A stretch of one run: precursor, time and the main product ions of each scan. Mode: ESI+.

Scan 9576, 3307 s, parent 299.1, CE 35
      m/e       int
    160.8        21
    175.0         5
    176.0         7
    178.0         9
    187.0         6
    200.9         4
    202.9        57
    213.0         5
    256.9       100
    281.2         9

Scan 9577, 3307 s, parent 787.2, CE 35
      m/e       int
    228.7        34
    277.1        41
    323.0        28
    396.2        21
    411.2        28
    490.3        28
    513.2        18
    513.8        26
    555.3        37
    607.4        32
    623.0        30
    625.6        28
    626.4        62
    672.0        49
    728.1        59
    752.3        34
    769.2        48
    772.2       100

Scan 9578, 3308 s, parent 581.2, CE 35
      m/e       int
    269.3        22
    273.4        33
    285.0        26
    332.9        35
    375.1        51
    392.8       100
    398.5        25
    419.1        75
    435.0        26
    507.1        21
    523.5        23
    530.3        42
    536.2        86
    537.3        41
    548.4        27
    562.7        55
    563.3        74
    569.1        31

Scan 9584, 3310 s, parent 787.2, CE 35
      m/e       int
    302.1        28
    303.2        41
    392.4        34
    509.8        30
    527.2        67
    529.7        33
    541.4        57
    568.2        59
    588.2        27
    590.8        60
    607.2        87
    615.6        46
    639.3        34
    697.1        49
    737.7        32
    743.3        37
    750.6        33
    769.1       100

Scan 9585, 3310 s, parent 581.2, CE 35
      m/e       int
    188.9        20
    213.2        34
    333.2        19
    374.6        22
    375.2        69
    393.0       100
    400.9        33
    418.3        36
    419.3        19
    461.4        26
    493.1        25
    516.5        35
    519.5        26
    536.6        35
    537.4        30
    546.3        23
    562.6        66
    563.3        92

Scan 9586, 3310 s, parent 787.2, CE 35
      m/e       int
    309.2        35
    457.6        26
    485.4        28
    548.3        25
    572.7        33
    579.2        27
    694.3        23
    702.8        48
    707.9        58
    729.4        37
    743.1        41
    743.8        23
    744.7        27
    756.0        25
    765.9        34
    769.5       100
    770.6        40
    775.2        35

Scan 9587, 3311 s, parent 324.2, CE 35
      m/e       int
    268.1       100

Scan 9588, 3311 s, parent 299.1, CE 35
      m/e       int
    160.9        21
    175.0         5
    176.0        10
    178.1         9
    186.9         7
    202.9        51
    213.1         6
    257.0       100
    280.5         7
    281.3        15

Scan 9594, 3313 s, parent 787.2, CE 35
      m/e       int
    342.7        38
    386.2        33
    556.4        31
    604.8        43
    605.4        45
    625.4        51
    652.2        45
    654.3        50
    689.3        29
    697.5       100
    713.5        40
    724.7        27
    742.4        28
    744.2        23
    750.1        26
    751.1        31
    761.6        25
    769.3        82

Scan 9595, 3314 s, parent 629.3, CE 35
      m/e       int
    231.0         7
    237.1        88
    331.0         8
    339.1         7
    357.0         4
    375.1        69
    393.0        21
    449.2         7
    485.1        55
    567.2        21
    593.2        28
    611.1       100

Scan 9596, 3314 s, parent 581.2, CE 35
      m/e       int
    171.2        17
    273.0        23
    333.3        18
    375.1       100
    393.0        71
    409.4        15
    419.0        27
    477.2        18
    479.6        16
    493.2        15
    495.2        16
    527.3        16
    528.2        20
    536.4        24
    537.4        29
    562.6        50
    563.3        80
    564.3        28

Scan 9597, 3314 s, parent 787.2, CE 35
      m/e       int
    342.1        44
    395.3        35
    441.4        35
    449.4        32
    472.3        36
    490.3        36
    595.0        56
    599.3        35
    625.7        42
    683.2        91
    714.0        44
    716.1        85
    720.9        43
    727.0        39
    728.8        57
    743.4       100
    752.1        55
    770.5        66

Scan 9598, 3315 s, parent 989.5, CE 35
      m/e       int
    335.1        10
    433.1         8
    547.3         8
    616.1         9
    617.7         9
    622.5         9
    634.3       100
    634.9        12
    653.2        27
    741.2        10
    800.4        27
    809.5        37
    827.5        15
    860.5        26
    922.4        16
    924.8        11
    970.9        24
    972.6         7

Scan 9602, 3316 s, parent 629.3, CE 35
      m/e       int
    231.0         7
    237.1        76
    291.0         4
    331.1         9
    356.9         6
    375.1        70
    393.1        15
    449.2         6
    485.2        46
    567.2        19
    593.2        26
    611.1       100

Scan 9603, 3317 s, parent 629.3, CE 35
      m/e       int
    231.0         6
    237.2        68
    238.1        47
    291.0         5
    331.0         8
    375.0        48
    376.1        31
    393.1        12
    394.2         8
    449.4         6
    485.2        24
    486.2        42
    567.3         7
    568.2        16
    593.2        10
    594.1        20
    611.1        38
    612.2       100

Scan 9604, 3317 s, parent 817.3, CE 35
      m/e       int
    335.3        24
    353.2        14
    381.6        18
    431.2        19
    485.1        12
    593.5         9
    595.3        23
    618.0        21
    654.8        59
    655.4        71
    683.5        16
    694.8        23
    755.9        15
    758.3        25
    784.5         9
    795.5       100
    799.1        71
    800.0        13

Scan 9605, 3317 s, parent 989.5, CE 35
      m/e       int
    298.2         7
    445.3         5
    557.3         8
    634.4       100
    635.2        47
    653.3        11
    747.4        17
    800.4        17
    857.5        17
    860.5         6
    889.8        16
    971.5        14

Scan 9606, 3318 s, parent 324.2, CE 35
      m/e       int
    268.1       100

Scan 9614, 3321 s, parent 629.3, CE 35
      m/e       int
    231.0         6
    237.2        81
    331.0         7
    356.9         5
    375.1        70
    393.1        12
    485.2        44
    567.1        15
    593.3        21
    611.2       100

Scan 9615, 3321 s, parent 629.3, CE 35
      m/e       int
    237.1        62
    238.2        39
    291.0         5
    331.0         9
    375.1        47
    376.0        32
    393.0        11
    394.0         5
    485.1        33
    486.1        37
    567.2         9
    568.3        19
    593.1         9
    594.2        28
    611.1        45
    612.1       100

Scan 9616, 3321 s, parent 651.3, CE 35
      m/e       int
    565.4        10
    607.3       100
    633.4         8

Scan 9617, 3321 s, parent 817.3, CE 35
      m/e       int
    498.1        11
    505.2         9
    541.4        10
    574.4        11
    587.4         9
    631.8        19
    654.5        22
    684.7        19
    694.6        27
    722.8        11
    754.2        15
    771.8         8
    773.3        22
    781.6        16
    788.8        10
    798.3       100
    799.4        27
    800.1        12

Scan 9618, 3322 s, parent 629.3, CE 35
      m/e       int
    237.1        43
    238.2        36
    239.1        19
    331.1         4
    375.1        22
    376.0        27
    377.1        40
    393.2         6
    394.1         5
    395.2         5
    485.3        12
    486.2        25
    487.3        35
    569.2        23
    594.5         6
    595.2        24
    612.4        21
    613.2       100

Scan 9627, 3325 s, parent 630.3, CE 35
      m/e       int
    231.0         6
    237.1        60
    238.3        38
    331.0         9
    375.1        47
    376.0        34
    393.1        12
    394.2         7
    485.2        27
    486.3        39
    567.1         7
    568.2        16
    593.4         9
    594.3        26
    611.1        40
    612.2       100

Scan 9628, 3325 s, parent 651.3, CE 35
      m/e       int
    545.5         5
    565.3         9
    607.3       100
    633.4         8

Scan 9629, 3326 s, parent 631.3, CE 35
      m/e       int
    237.1        36
    238.2        33
    239.2        24
    331.0         6
    375.3        18
    376.1        23
    377.2        27
    395.1         9
    451.3         6
    485.2         6
    486.2        17
    487.3        44
    569.2        21
    595.3        23
    612.0        13
    613.1       100

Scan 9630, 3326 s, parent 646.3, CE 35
      m/e       int
    311.0        21
    339.3        21
    340.2        24
    401.1        20
    501.5        26
    512.3        18
    531.6        24
    533.8        28
    557.1        26
    565.8        18
    568.3        36
    598.1        41
    612.0        23
    617.3        47
    623.9        22
    627.4        29
    628.7       100
    629.5        34

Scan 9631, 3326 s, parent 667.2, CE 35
      m/e       int
    521.3        15
    523.3         7
    581.2        12
    605.4        20
    607.2         8
    623.3       100
    649.3        11

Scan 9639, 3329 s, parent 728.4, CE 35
      m/e       int
    282.1        10
    339.1         5
    356.2         4
    474.3         5
    502.2        21
    587.4         4
    597.4         6
    599.5         5
    613.3         7
    615.3        34
    631.4        11
    682.4         4
    700.5       100
    710.4        58

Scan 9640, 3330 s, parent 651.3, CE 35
      m/e       int
    545.4         5
    565.4         9
    607.3       100
    633.3         7

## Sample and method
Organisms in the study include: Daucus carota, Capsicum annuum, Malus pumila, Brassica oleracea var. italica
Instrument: LTQ-FT (Thermo Fisher Scientific)
Sample: organism: Citrus sinensis; tissue: peeled fruit; isolate: KDRI2022_SE62_KP011
Dataset: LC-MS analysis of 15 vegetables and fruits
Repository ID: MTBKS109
